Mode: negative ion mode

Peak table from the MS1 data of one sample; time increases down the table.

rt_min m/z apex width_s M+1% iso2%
17.20 395.269 4.8e1 3 - -
17.20 1144.857 4.3e1 5 - -
17.20 1047.785 4.2e1 6 - -
17.20 1339.011 3.5e1 14 - -
17.20 1450.987 3.4e1 9 - -
17.20 1045.776 3.0e1 10 - -
17.20 1154.830 2.0e1 3 - -
17.20 123.908 1.5e1 6 - -
17.21 1131.849 6.9e1 36 - -
17.21 951.772 5.5e1 5 - -
17.21 1101.844 4.2e1 5 - -
17.21 1196.887 4.2e1 9 - -
17.21 144.929 4.0e1 4 - -
17.21 1056.769 3.4e1 5 - -
17.21 1209.841 2.9e1 4 - -
17.21 1167.819 2.8e1 7 - -
17.21 1251.874 2.2e1 9 - -
17.22 763.583 6.0e1 8 57 -
17.22 557.406 5.8e1 3 - -
17.22 789.577 5.2e1 3 - -
17.22 1159.826 4.3e1 10 - -
17.22 1353.020 3.8e1 7 - -
17.22 895.720 2.5e1 4 - -
17.23 899.659 5.5e1 4 - -
17.23 627.452 5.4e1 8 - -
17.23 1048.786 4.7e1 13 - -
17.23 1050.778 4.4e1 4 - -
17.23 1179.832 4.2e1 6 - -
17.23 700.526 4.1e1 4 - -
17.23 1457.030 3.8e1 6 - -
17.23 846.640 3.1e1 9 - -
17.23 136.894 2.7e1 3 - -
17.23 325.194 2.2e1 7 - -
17.23 928.704 2.1e1 4 - -
17.23 1185.850 2.1e1 4 - -
17.23 930.713 6.2e1 8 - -
17.23 873.651 6.1e1 5 - -
17.23 1050.795 5.0e1 9 - -
17.23 913.703 3.8e1 6 66 -
17.23 1253.913 3.5e1 9 - -
